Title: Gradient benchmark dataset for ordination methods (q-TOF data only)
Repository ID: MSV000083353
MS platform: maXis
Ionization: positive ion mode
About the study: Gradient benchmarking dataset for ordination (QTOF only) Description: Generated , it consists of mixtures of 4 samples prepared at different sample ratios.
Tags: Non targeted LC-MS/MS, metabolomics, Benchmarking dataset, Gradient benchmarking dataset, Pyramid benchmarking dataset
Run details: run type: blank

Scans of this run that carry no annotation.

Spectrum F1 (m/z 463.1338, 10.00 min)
207.0349	14
223.0641	57
225.0442	74
226.0451	25
227.0246	10
281.0486	12
285.0105	14
299.0627	100
300.0643	23
355.0690	12

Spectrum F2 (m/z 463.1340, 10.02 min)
207.0322	12
223.0640	42
224.0630	10
225.0430	100
226.0444	19
227.0392	9
281.0531	20
285.0122	13
299.0618	75
300.0648	22

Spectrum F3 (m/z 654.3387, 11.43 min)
147.1197	16
337.0268	20
393.0856	37
525.1765	30
526.1866	12
581.2440	100
582.2463	45
583.2484	10
637.3131	44
638.3094	32

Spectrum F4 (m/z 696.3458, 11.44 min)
147.1157	14
393.0856	19
521.5238	10
525.1821	12
581.2437	78
582.2505	21
637.3083	34
638.3078	15
659.1385	8
659.2841	100

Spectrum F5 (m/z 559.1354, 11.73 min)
162.9074	5
205.0182	4
223.0696	8
225.0420	6
225.0664	5
226.0514	4
285.0108	8
356.0749	6
434.9461	4
559.1321	100

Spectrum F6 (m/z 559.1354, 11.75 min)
223.0617	2
225.0462	3
226.0416	2
227.0404	4
287.0083	4
299.0581	3
300.0638	2
301.0612	5
357.0731	2
559.1310	100

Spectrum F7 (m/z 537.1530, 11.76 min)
223.0652	63
225.0432	71
226.0438	14
267.0016	21
285.0106	100
286.0090	28
299.0630	74
300.0615	15
355.0698	77
356.0714	37

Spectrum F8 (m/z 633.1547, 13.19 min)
89.0579	7
225.0544	7
227.0386	11
285.0108	10
287.0136	7
299.0661	7
355.0743	8
357.0707	9
372.1033	6
633.1500	100

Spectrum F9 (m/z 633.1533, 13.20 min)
225.0609	7
285.0114	4
287.0058	4
299.0549	6
300.0663	3
301.0587	6
357.0701	8
358.0739	8
361.0319	6
633.1516	100

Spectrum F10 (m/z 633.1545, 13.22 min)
223.0633	4
225.0594	3
285.0092	4
299.0631	4
301.0591	4
355.0676	3
356.0725	3
357.0705	5
358.0681	3
633.1508	100

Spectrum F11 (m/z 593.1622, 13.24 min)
149.0422	18
167.0551	27
239.0970	49
240.0953	19
285.0095	100
286.0086	19
299.0620	36
300.0572	18
355.0715	79
356.0720	30

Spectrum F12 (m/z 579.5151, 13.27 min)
163.1479	6
180.1763	17
181.1544	5
198.1878	6
226.1805	100
227.1829	11
244.1895	5
277.2928	6
319.3014	7
336.3212	11

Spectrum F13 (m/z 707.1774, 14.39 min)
109.0999	8
134.9819	27
184.0730	25
301.0574	8
534.5222	13
573.4903	13
575.4995	23
595.4645	20
597.4851	17
707.1696	100

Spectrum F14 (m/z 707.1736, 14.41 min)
134.9804	8
184.0738	5
223.0665	5
299.0634	4
355.0672	6
356.0723	5
357.0724	5
361.0289	5
597.4760	4
707.1669	100

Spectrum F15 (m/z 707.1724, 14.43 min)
223.0644	3
285.0142	3
299.0633	3
300.0646	3
355.0719	4
356.0725	4
357.0693	7
359.0297	3
361.0252	4
707.1681	100

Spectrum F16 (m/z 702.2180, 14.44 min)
223.0636	52
225.0437	22
285.0100	38
299.0629	60
355.0704	100
356.0695	29
357.0676	20
359.0283	54
371.1006	18
429.0878	18

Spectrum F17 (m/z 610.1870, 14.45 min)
239.0953	62
281.0521	18
285.0102	56
286.0142	21
299.0617	66
300.0623	20
355.0692	100
356.0690	32
357.0658	20
418.9963	30

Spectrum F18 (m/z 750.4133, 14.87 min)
342.2840	3
576.4686	3
604.4710	3
693.3376	4
695.3421	4
709.2974	5
709.3822	100
710.3848	48
711.3760	49
712.3888	13

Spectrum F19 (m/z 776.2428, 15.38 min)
223.0650	43
225.0461	22
285.0102	36
299.0615	74
300.0598	18
355.0700	100
356.0718	45
359.0291	38
360.0261	16
371.1014	27

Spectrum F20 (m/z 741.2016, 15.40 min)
167.0564	43
225.0428	25
239.0946	31
281.0504	21
299.0608	100
300.0633	25
301.0572	16
355.0689	16
359.0280	52
415.0368	22

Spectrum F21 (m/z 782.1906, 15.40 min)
184.0739	100
185.0779	5
223.0626	7
301.0605	5
355.0669	6
356.0739	7
357.0686	10
360.0282	6
361.0255	6
782.1865	71

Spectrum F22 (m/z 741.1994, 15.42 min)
149.0448	24
167.0551	46
225.0434	30
239.0950	38
281.0522	20
299.0621	100
300.0628	27
344.9752	18
359.0287	50
415.0364	20

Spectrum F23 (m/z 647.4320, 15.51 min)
119.0869	7
149.0193	7
207.0522	6
423.1687	8
479.2517	14
480.2413	10
535.2482	8
535.2869	8
591.3666	16
647.4236	100

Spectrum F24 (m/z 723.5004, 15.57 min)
148.9967	21
439.2045	25
495.2653	100
496.2703	39
551.3292	87
552.3362	56
607.3881	67
663.4491	26
685.4392	88
686.4265	22

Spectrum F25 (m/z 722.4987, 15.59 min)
148.9978	21
439.2054	25
495.2657	97
496.2686	33
551.3301	100
552.3314	41
607.3895	73
608.3981	40
663.4568	33
685.4354	55

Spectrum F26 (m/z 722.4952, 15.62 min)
439.2050	22
495.2654	100
496.2699	28
551.3289	96
552.3334	27
607.3892	59
608.3945	30
663.4534	32
664.4563	15
685.4359	38

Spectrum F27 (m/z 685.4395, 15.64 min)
239.2368	1
313.2687	1
573.4873	2
574.4924	1
575.4998	2
576.5100	1
685.4338	100

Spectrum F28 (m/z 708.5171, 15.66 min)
134.9805	11
439.2030	28
495.2624	100
496.2704	31
551.3292	87
552.3286	40
607.3926	66
608.3956	29
663.4510	47
664.4588	13

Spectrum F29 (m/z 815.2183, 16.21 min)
167.0556	23
221.0799	18
239.0960	47
281.0493	18
285.0112	29
299.0658	42
355.0698	100
356.0640	22
359.0287	25
415.0447	16

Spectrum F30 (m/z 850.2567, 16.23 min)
223.0640	27
225.0442	13
285.0102	27
299.0624	44
355.0703	100
356.0711	32
357.0677	19
359.0289	48
371.1019	33
429.0883	21

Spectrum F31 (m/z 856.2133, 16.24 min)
299.0620	35
300.0596	28
301.0604	40
355.0678	72
356.0699	61
357.0670	100
358.0668	56
360.0287	34
361.0226	37
856.2119	29

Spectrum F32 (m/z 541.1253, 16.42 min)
224.0623	7
227.0402	8
282.2793	22
283.2853	35
284.2926	17
294.2216	6
300.0682	10
311.2974	13
327.1797	7
541.1255	100

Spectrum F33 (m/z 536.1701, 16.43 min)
149.0460	19
167.0563	30
168.0590	15
281.0509	25
282.2790	60
283.2877	18
299.0616	100
300.0627	28
344.9789	19
359.0352	18

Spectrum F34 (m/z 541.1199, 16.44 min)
165.0889	10
256.2599	20
257.2659	10
282.2798	36
283.0468	10
283.2796	22
284.2896	18
301.0584	19
311.2948	26
541.1208	100

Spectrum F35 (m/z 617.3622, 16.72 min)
219.1746	100
287.9464	22
333.9541	23
351.1257	23
455.9911	25
475.9968	22
477.9901	32
540.0054	56
558.0175	36
615.5736	65

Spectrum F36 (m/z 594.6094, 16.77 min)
137.0961	3
175.1164	3
309.3255	19
310.3121	100
311.2696	4
311.3130	22
327.3374	14
328.3281	3
355.3515	3
594.6018	4
